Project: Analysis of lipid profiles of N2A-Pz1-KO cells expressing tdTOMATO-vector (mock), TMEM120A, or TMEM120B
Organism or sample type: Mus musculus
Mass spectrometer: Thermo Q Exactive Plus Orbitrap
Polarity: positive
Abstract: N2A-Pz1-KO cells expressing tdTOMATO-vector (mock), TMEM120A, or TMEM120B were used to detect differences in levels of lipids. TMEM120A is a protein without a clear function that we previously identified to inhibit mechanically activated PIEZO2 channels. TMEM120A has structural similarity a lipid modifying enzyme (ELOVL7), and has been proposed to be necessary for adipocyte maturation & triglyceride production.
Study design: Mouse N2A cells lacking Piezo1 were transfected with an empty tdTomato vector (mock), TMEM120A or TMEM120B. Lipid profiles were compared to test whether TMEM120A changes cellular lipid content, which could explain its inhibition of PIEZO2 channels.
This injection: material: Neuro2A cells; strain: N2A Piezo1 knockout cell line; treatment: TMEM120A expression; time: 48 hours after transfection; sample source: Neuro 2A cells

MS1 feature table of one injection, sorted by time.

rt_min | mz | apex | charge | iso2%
8.57 | 492.3074 | 2.3e5 | 1 | -
8.57 | 381.2817 | 1.7e5 | - | -
8.57 | 510.2816 | 1.4e5 | - | -
8.57 | 460.3258 | 9.2e4 | - | -
8.58 | 491.2929 | 5.6e5 | - | -
8.58 | 532.3834 | 1.6e5 | - | -
8.58 | 371.1620 | 1.5e5 | 1 | -
8.58 | 600.4669 | 9.0e4 | - | -
8.59 | 582.2477 | 1.0e5 | - | -
8.60 | 557.4443 | 9.7e4 | - | -
8.61 | 344.2246 | 3.7e5 | 1 | -
8.61 | 488.3573 | 1.6e5 | - | -
8.63 | 336.2736 | 1.2e5 | - | -
8.63 | 515.4231 | 1.0e5 | 1 | -
8.63 | 310.2344 | 9.2e4 | - | -
8.64 | 722.5033 | 5.1e5 | 1 | 15
8.64 | 344.2789 | 9.2e4 | - | -
8.65 | 306.2420 | 1.7e5 | - | -
8.65 | 322.2734 | 1.1e5 | - | -
8.65 | 426.2606 | 8.2e5 | - | -
8.66 | 555.2919 | 6.0e5 | 1 | 7
8.66 | 679.4806 | 2.5e5 | 1 | -
8.66 | 302.3047 | 1.3e5 | - | -
8.66 | 305.2469 | 1.2e5 | - | -
8.67 | 319.2236 | 6.2e5 | 1 | -
8.67 | 550.2762 | 1.8e5 | - | -
8.68 | 595.2840 | 1.7e5 | - | -
8.68 | 427.2641 | 1.6e5 | - | -
8.68 | 564.3050 | 1.1e5 | - | -
8.69 | 678.4772 | 6.9e5 | - | -
8.69 | 512.4149 | 3.5e5 | - | -
8.69 | 556.4410 | 2.0e5 | - | -
8.70 | 442.3519 | 2.9e5 | - | -
8.71 | 419.3150 | 1.0e5 | 1 | -
8.72 | 322.2944 | 2.6e5 | - | -
8.72 | 820.5974 | 1.4e5 | 1 | -
8.72 | 513.4185 | 1.0e5 | - | -
8.72 | 498.2814 | 7.0e5 | 1 | -
8.72 | 363.2884 | 2.9e5 | 1 | -
8.73 | 356.3515 | 3.5e5 | 1 | -
8.73 | 459.2496 | 2.9e5 | - | -
8.73 | 311.2573 | 2.3e5 | 1 | -
8.73 | 498.3985 | 1.1e5 | - | -
8.74 | 444.3313 | 1.7e5 | - | -
8.74 | 446.3641 | 1.6e5 | 1 | -
8.75 | 518.3232 | 4.0e5 | 1 | -
8.76 | 656.3179 | 3.3e5 | 1 | -
8.76 | 672.3411 | 2.9e5 | - | -
8.76 | 435.2497 | 1.8e5 | 1 | -
8.76 | 305.2679 | 1.5e5 | - | -
8.76 | 636.4576 | 9.2e4 | - | -
8.77 | 372.3464 | 8.0e5 | - | -
8.77 | 548.2972 | 5.6e5 | 1 | 6
8.77 | 560.3784 | 1.1e5 | 1 | -
8.77 | 777.5747 | 1.1e5 | - | -
8.78 | 356.2460 | 9.2e4 | - | -
8.78 | 655.3145 | 8.7e5 | - | -
8.78 | 356.2787 | 2.2e5 | - | -
8.78 | 598.3072 | 1.2e5 | - | -
8.79 | 635.4546 | 3.6e5 | - | -
8.79 | 776.5712 | 2.4e5 | - | -
8.79 | 497.3313 | 2.2e5 | - | -
8.79 | 373.3498 | 2.1e5 | - | -
8.79 | 673.3444 | 1.2e5 | - | -
8.79 | 350.2893 | 1.0e5 | - | -
8.80 | 467.2761 | 2.5e5 | - | -
8.80 | 608.2632 | 1.2e5 | 1 | -
8.81 | 485.2867 | 5.3e5 | 1 | -
8.81 | 360.3616 | 5.1e5 | 1 | -
8.81 | 468.3885 | 3.6e5 | 1 | -
8.82 | 522.2582 | 3.7e5 | 1 | -
8.82 | 732.5451 | 3.2e5 | 1 | -
8.82 | 552.2923 | 9.2e4 | - | -
8.83 | 570.3391 | 5.5e5 | 1 | -
8.83 | 454.3730 | 1.0e5 | - | -
8.85 | 616.3443 | 3.7e5 | 1 | -
8.85 | 623.3178 | 6.8e5 | 1 | 8
8.85 | 645.2998 | 1.5e5 | 1 | -
8.85 | 400.3049 | 1.3e5 | - | -
8.85 | 592.3209 | 9.2e4 | - | -
8.85 | 576.3767 | 9.1e4 | - | -
8.86 | 312.2525 | 7.9e5 | - | -
8.86 | 605.3073 | 5.7e5 | 1 | -
8.86 | 317.2079 | 3.3e5 | 1 | -
8.86 | 640.3445 | 2.3e5 | - | -
8.86 | 520.3193 | 1.3e5 | - | -
8.86 | 425.3656 | 9.6e4 | - | -
8.87 | 358.2403 | 1.7e5 | - | -
8.87 | 340.2840 | 1.6e5 | - | -
8.87 | 444.2981 | 1.5e5 | - | -
8.87 | 414.3570 | 1.0e5 | - | -
8.89 | 477.2800 | 5.5e5 | 1 | -
8.89 | 583.3133 | 2.2e5 | - | -
8.89 | 532.3503 | 1.4e5 | 1 | -
8.89 | 498.2578 | 1.2e5 | - | -
8.89 | 382.3308 | 9.2e4 | - | -
8.90 | 688.5189 | 5.7e5 | 1 | 9
8.90 | 424.3624 | 3.7e5 | - | -
8.90 | 516.3518 | 1.7e5 | - | -
8.90 | 391.1059 | 9.5e4 | - | -
8.91 | 369.1242 | 8.7e5 | 1 | -
8.91 | 456.2288 | 3.9e5 | 1 | -
8.91 | 532.2791 | 2.2e5 | - | -
8.91 | 570.3753 | 1.9e5 | 1 | -
8.91 | 313.2559 | 1.5e5 | - | -
8.91 | 339.1948 | 1.1e5 | - | -
8.91 | 538.3129 | 9.9e4 | - | -
8.91 | 470.2446 | 4.0e5 | - | -
8.91 | 488.3247 | 2.0e5 | - | -
8.91 | 434.2658 | 1.0e5 | - | -
8.92 | 433.2552 | 2.2e5 | 1 | -
8.92 | 496.2402 | 1.5e5 | - | -
8.92 | 364.3411 | 1.2e5 | - | -
8.92 | 312.3253 | 9.1e4 | - | -
8.92 | 568.2612 | 9.1e4 | - | -
8.93 | 528.2922 | 6.5e5 | 1 | -
8.93 | 428.2998 | 4.0e5 | - | -
8.93 | 472.3259 | 2.5e5 | - | -
8.93 | 386.1506 | 1.4e5 | 1 | -
8.93 | 476.3207 | 1.4e5 | - | -
8.93 | 692.4928 | 9.3e4 | - | -
8.94 | 454.3281 | 8.3e5 | 1 | 9
8.94 | 410.3468 | 1.2e5 | - | -
8.95 | 644.4929 | 6.5e5 | 1 | 11
8.95 | 548.4055 | 1.6e5 | - | -
8.96 | 504.3519 | 7.4e5 | 1 | -
8.96 | 425.2137 | 4.1e5 | - | -
8.96 | 475.2618 | 2.7e5 | - | -
8.96 | 448.2898 | 2.4e5 | - | -
8.96 | 329.2104 | 2.2e5 | - | -
8.96 | 532.3834 | 1.4e5 | 1 | -
8.96 | 551.3542 | 1.0e5 | - | -
8.96 | 429.3032 | 9.6e4 | - | -
8.97 | 504.3050 | 7.9e5 | 1 | -
8.97 | 313.2729 | 7.2e5 | - | -
8.97 | 507.3282 | 3.0e5 | - | -
8.97 | 559.3231 | 2.1e5 | 1 | -
8.97 | 518.3461 | 1.7e5 | 1 | -
8.97 | 550.3471 | 9.4e4 | - | -
8.98 | 411.2497 | 5.8e5 | - | -
8.98 | 528.3649 | 3.2e5 | 1 | -
8.98 | 329.1587 | 2.9e5 | 1 | -
8.98 | 476.3109 | 1.2e5 | - | -
8.98 | 426.2171 | 1.1e5 | - | -
8.99 | 428.2764 | 7.2e5 | 1 | -
8.99 | 475.2809 | 1.5e5 | - | -
8.99 | 347.3341 | 1.1e5 | - | -
9.00 | 533.2837 | 2.9e5 | 1 | -
9.00 | 380.3362 | 2.6e5 | 1 | -
9.00 | 357.3467 | 2.0e5 | 1 | -
9.00 | 314.2762 | 1.5e5 | - | -
9.00 | 528.3285 | 1.3e5 | 1 | -
9.01 | 493.2918 | 7.0e5 | - | -
9.01 | 384.2736 | 4.4e5 | - | -
9.01 | 389.2289 | 3.5e5 | - | -
9.01 | 433.2317 | 2.5e5 | - | -
9.01 | 648.4667 | 1.2e5 | 1 | -
9.01 | 304.2838 | 1.2e5 | - | -
9.02 | 401.3447 | 6.0e5 | 1 | -
9.02 | 504.3789 | 1.5e5 | - | -
9.03 | 600.4669 | 8.6e5 | 1 | 7
9.03 | 346.3308 | 4.4e5 | - | -
9.03 | 366.3206 | 1.5e5 | - | -
9.03 | 572.4511 | 1.0e5 | - | -
9.04 | 412.2531 | 1.6e5 | - | -
9.04 | 470.3494 | 1.1e5 | 2 | -
9.04 | 484.3026 | 1.2e5 | - | -
9.05 | 340.2475 | 4.3e5 | 1 | -
9.05 | 345.2028 | 2.4e5 | 1 | -
9.05 | 488.3572 | 1.9e5 | 1 | -
9.05 | 814.5060 | 1.2e5 | - | -
9.06 | 574.3129 | 4.6e5 | 1 | -
9.06 | 365.3043 | 2.6e5 | 1 | -
9.06 | 486.3780 | 2.0e5 | 1 | -
9.06 | 337.2730 | 1.5e5 | - | -
9.06 | 313.1539 | 1.0e5 | - | -
9.06 | 385.2772 | 1.0e5 | - | -
9.07 | 463.3020 | 6.6e5 | - | -
9.07 | 526.4303 | 3.8e5 | 1 | -
9.07 | 542.4407 | 2.4e5 | - | -
9.07 | 398.3621 | 1.6e5 | 1 | -
9.07 | 412.3049 | 1.2e5 | - | -
9.07 | 472.3797 | 9.6e4 | - | -
9.07 | 360.3100 | 9.5e4 | - | -
9.07 | 331.2835 | 9.2e4 | - | -
9.08 | 878.6391 | 1.2e5 | - | -
9.08 | 387.4017 | 1.1e5 | - | -
9.09 | 834.6130 | 1.7e5 | 1 | -
9.09 | 502.3537 | 1.2e5 | - | -
9.10 | 590.3206 | 3.9e5 | 1 | -
9.10 | 332.2788 | 3.0e5 | - | -
9.10 | 429.3759 | 2.6e5 | - | -
9.10 | 416.3726 | 2.1e5 | 1 | -
9.10 | 361.2729 | 2.0e5 | 1 | -
9.10 | 440.2764 | 1.8e5 | - | -
9.10 | 543.4441 | 1.2e5 | - | -
9.10 | 309.2029 | 7.4e5 | - | -
9.10 | 528.4248 | 3.2e5 | - | -
9.10 | 336.3101 | 1.9e5 | - | -
9.10 | 392.3726 | 1.1e5 | - | -
9.11 | 305.2679 | 1.5e5 | - | -
9.11 | 464.3058 | 1.5e5 | - | -
9.12 | 746.5609 | 4.6e5 | - | -
9.12 | 386.3984 | 4.5e5 | - | -
9.12 | 374.3257 | 2.3e5 | - | -
9.12 | 604.4408 | 1.8e5 | - | -
9.12 | 301.2156 | 1.4e5 | - | -
9.13 | 455.3486 | 3.3e5 | 1 | -
9.13 | 311.2937 | 1.4e5 | - | -
9.13 | 346.2945 | 1.2e5 | - | -
9.13 | 529.4283 | 1.2e5 | - | -
9.14 | 482.4043 | 4.7e5 | 1 | -
9.14 | 323.2185 | 3.7e5 | - | -
9.14 | 310.2062 | 1.3e5 | - | -
9.14 | 388.3413 | 1.3e5 | - | -
9.15 | 585.3388 | 3.7e5 | 1 | -
9.15 | 459.2474 | 2.1e5 | - | -
9.15 | 461.2654 | 1.6e5 | - | -
9.15 | 318.2632 | 1.5e5 | - | -
9.16 | 790.5869 | 3.1e5 | - | -
9.16 | 470.3833 | 1.8e5 | 1 | -
9.16 | 345.2264 | 1.2e5 | - | -
9.16 | 343.3756 | 1.1e5 | - | -
9.16 | 444.3093 | 1.1e5 | - | -
9.17 | 625.3336 | 6.7e5 | 1 | -
9.17 | 607.3230 | 5.8e5 | 1 | -
9.17 | 301.2367 | 3.0e5 | - | -
9.17 | 499.4179 | 2.0e5 | - | -
9.17 | 319.1897 | 1.6e5 | 1 | -
9.17 | 398.2976 | 1.2e5 | - | -
9.17 | 702.5348 | 7.3e5 | - | -
9.17 | 442.3519 | 4.3e5 | 1 | -
9.17 | 310.2370 | 3.3e5 | - | -
9.17 | 647.3154 | 1.2e5 | - | -
9.18 | 510.3453 | 1.7e5 | - | -
9.18 | 383.3300 | 1.6e5 | - | -
9.18 | 791.5904 | 1.3e5 | - | -
9.19 | 550.3129 | 3.0e5 | 1 | -
9.19 | 642.3602 | 1.3e5 | - | -
9.20 | 419.2550 | 6.3e5 | 1 | -
9.20 | 498.4146 | 6.0e5 | - | -
9.20 | 394.2427 | 5.1e5 | - | -
9.20 | 342.3723 | 4.9e5 | - | -
9.20 | 531.3242 | 1.8e5 | - | -
9.20 | 471.2483 | 1.4e5 | - | -
9.20 | 460.2810 | 1.1e5 | - | -
9.21 | 560.4146 | 2.1e5 | - | -
9.21 | 444.3310 | 1.9e5 | - | -
9.21 | 481.3478 | 1.6e5 | - | -
9.21 | 1028.5799 | 1.3e5 | - | -
9.21 | 484.2809 | 1.2e5 | - | -
9.21 | 370.2617 | 1.1e5 | - | -
9.21 | 562.3270 | 9.0e4 | - | -
9.22 | 420.2793 | 2.7e5 | - | -
9.22 | 444.3674 | 2.1e5 | 1 | -
9.22 | 313.3650 | 1.5e5 | - | -
9.22 | 458.3287 | 1.5e5 | - | -
9.22 | 955.5768 | 1.2e5 | - | -
9.23 | 397.2945 | 4.3e5 | - | -
9.23 | 747.5642 | 2.5e5 | - | -
9.23 | 522.3352 | 2.4e5 | 1 | -
9.23 | 307.2665 | 2.0e5 | - | -
9.23 | 386.3620 | 1.5e5 | - | -
9.23 | 1001.5587 | 1.2e5 | 1 | -
9.23 | 530.3210 | 5.8e5 | - | -
9.23 | 480.3440 | 5.2e5 | - | -
9.23 | 979.5767 | 4.7e5 | 1 | 20
9.23 | 1003.5768 | 4.6e5 | 1 | 28
9.23 | 659.5122 | 3.3e5 | - | -
9.23 | 334.2945 | 1.9e5 | - | -
9.23 | 556.2109 | 1.0e5 | - | -
9.23 | 412.3413 | 9.4e4 | - | -
9.24 | 311.2185 | 2.7e5 | - | -
9.24 | 1027.5765 | 2.2e5 | - | -
9.24 | 540.2480 | 1.5e5 | - | -
9.24 | 610.3703 | 9.7e4 | - | -
9.24 | 402.3935 | 9.6e4 | - | -
9.25 | 554.3804 | 1.7e5 | 1 | -
9.25 | 323.2546 | 1.1e5 | - | -
9.26 | 312.3617 | 6.1e5 | - | -
9.26 | 402.3742 | 3.0e5 | 1 | -
9.26 | 400.3049 | 1.5e5 | - | -
9.26 | 1025.5583 | 1.4e5 | - | -
9.26 | 510.4351 | 9.9e4 | - | -
9.26 | 414.2878 | 9.1e4 | - | -
9.27 | 328.3203 | 3.9e5 | 1 | -
9.27 | 376.3414 | 2.6e5 | 1 | -
9.27 | 330.2995 | 2.0e5 | - | -
9.27 | 455.3920 | 1.8e5 | - | -
9.27 | 481.3002 | 1.1e5 | - | -
9.28 | 703.5381 | 3.4e5 | 1 | -
9.28 | 624.3860 | 3.1e5 | 1 | -
9.28 | 546.2557 | 2.5e5 | 1 | -
9.28 | 502.3387 | 2.5e5 | 1 | -
9.28 | 414.3020 | 1.6e5 | - | -
9.28 | 484.3799 | 1.1e5 | - | -
9.28 | 590.3919 | 1.0e5 | - | -
9.28 | 390.3569 | 9.8e4 | - | -
9.28 | 603.4123 | 9.6e4 | - | -
9.29 | 438.3781 | 4.5e5 | 1 | -
9.29 | 546.3658 | 1.9e5 | - | -
9.29 | 398.3984 | 1.5e5 | - | -
9.29 | 412.4142 | 1.0e5 | - | -
9.29 | 395.2462 | 1.0e5 | - | -
9.29 | 422.3831 | 9.6e4 | - | -
9.29 | 521.3835 | 9.1e4 | - | -
9.29 | 375.2498 | 8.9e5 | 1 | -
9.29 | 398.3257 | 5.9e5 | 1 | -
9.29 | 454.3883 | 5.4e5 | - | -
9.29 | 353.2683 | 1.9e5 | - | -
9.29 | 458.3145 | 1.7e5 | 1 | -
9.29 | 646.3678 | 1.0e5 | - | -
9.29 | 334.3308 | 9.3e4 | - | -
9.30 | 321.2392 | 3.4e5 | 1 | -
9.30 | 399.1981 | 1.4e5 | - | -
9.30 | 544.3832 | 1.4e5 | 1 | -
9.30 | 339.2499 | 9.3e4 | - | -
9.31 | 516.3884 | 2.9e5 | - | -
9.31 | 343.1897 | 1.6e5 | 1 | -
9.31 | 378.3570 | 1.5e5 | - | -
9.32 | 490.2921 | 5.4e5 | 1 | -
9.32 | 344.2424 | 1.7e5 | - | -
9.32 | 588.4682 | 1.6e5 | - | -
9.33 | 338.2318 | 2.0e5 | - | -
9.33 | 344.3152 | 1.7e5 | - | -
9.33 | 488.2740 | 1.6e5 | - | -
9.33 | 593.3396 | 1.6e5 | - | -
9.33 | 486.3415 | 1.0e5 | - | -
9.33 | 421.3393 | 9.3e4 | - | -
9.34 | 467.2955 | 3.5e5 | 1 | -
9.34 | 429.3180 | 1.5e5 | - | -
9.34 | 509.3305 | 1.2e5 | - | -
9.34 | 580.3596 | 9.9e4 | - | -
9.35 | 399.3573 | 3.9e5 | 1 | -
9.35 | 425.3659 | 2.9e5 | - | -
9.35 | 574.4527 | 2.8e5 | - | -
9.36 | 592.3364 | 4.4e5 | - | -
9.36 | 354.2995 | 2.9e5 | - | -
9.36 | 517.3917 | 1.1e5 | - | -
9.36 | 471.3071 | 1.8e5 | - | -
9.36 | 603.2980 | 9.2e4 | - | -
9.37 | 331.2236 | 4.2e5 | - | -
9.37 | 468.3444 | 2.8e5 | - | -
9.37 | 321.2054 | 1.4e5 | - | -
9.37 | 499.3692 | 1.0e5 | - | -
9.38 | 394.3520 | 4.4e5 | 1 | 32
9.39 | 472.3624 | 4.5e5 | - | -
9.39 | 314.3409 | 3.4e5 | 1 | -
9.39 | 600.3231 | 2.2e5 | - | -
9.39 | 1019.6056 | 2.1e5 | 1 | -
9.39 | 535.2987 | 2.0e5 | - | -
9.39 | 597.4588 | 1.8e5 | 1 | -
9.39 | 973.6235 | 1.6e5 | 1 | -
9.39 | 612.2790 | 1.5e5 | - | -
9.39 | 995.6051 | 1.1e5 | - | -
9.40 | 997.6240 | 3.3e5 | 1 | -
9.40 | 336.3253 | 2.5e5 | 1 | -
9.40 | 377.3253 | 9.2e4 | - | -
9.41 | 1013.6521 | 8.4e5 | 1 | 20
9.41 | 341.3043 | 5.5e5 | 1 | -
9.41 | 327.2715 | 4.4e5 | - | -
9.41 | 554.3917 | 2.5e5 | 1 | -
9.41 | 778.9946 | 2.3e5 | 2 | -
9.41 | 1021.6220 | 1.7e5 | - | -
9.41 | 518.8226 | 1.6e5 | - | -
9.41 | 765.9865 | 1.5e5 | 2 | -
9.41 | 523.2992 | 1.1e5 | 2 | -
9.41 | 594.3063 | 1.0e5 | - | -
9.42 | 1039.6679 | 7.6e5 | 1 | 23
9.42 | 534.2946 | 7.2e5 | - | -
9.42 | 623.3155 | 5.7e5 | - | -
9.42 | 500.3573 | 2.4e5 | - | -
9.42 | 496.6917 | 1.3e5 | - | -
9.42 | 536.3055 | 1.1e5 | - | -
9.42 | 1065.6842 | 2.6e5 | 1 | -
9.42 | 531.3284 | 2.6e5 | - | -
9.42 | 1024.7301 | 1.4e5 | 1 | -
9.42 | 565.3112 | 9.6e4 | - | -
9.43 | 475.2965 | 7.4e5 | - | -
9.43 | 492.3234 | 4.4e5 | 1 | -
9.43 | 478.3271 | 3.7e5 | - | -
9.43 | 610.2786 | 2.5e5 | - | -
9.43 | 384.3828 | 2.4e5 | - | -
9.43 | 618.3599 | 2.1e5 | - | -
9.43 | 548.3606 | 2.0e5 | - | -
9.43 | 1045.6207 | 2.0e5 | - | -
9.43 | 594.3751 | 1.7e5 | - | -
9.43 | 473.3660 | 1.4e5 | - | -
9.43 | 1046.7103 | 1.1e5 | - | -
9.43 | 792.5035 | 1.0e5 | - | -
9.43 | 442.2943 | 9.3e4 | - | -
9.43 | 1118.6469 | 9.2e4 | - | -
9.44 | 624.3189 | 1.9e5 | - | -
9.44 | 372.2160 | 1.7e5 | 1 | -
9.44 | 333.2991 | 1.7e5 | - | -
9.45 | 499.3469 | 7.7e5 | 1 | 9
9.46 | 551.2921 | 2.4e5 | - | -
9.46 | 381.3396 | 1.9e5 | - | -
9.46 | 355.2811 | 1.4e5 | - | -
9.46 | 433.2916 | 1.3e5 | - | -
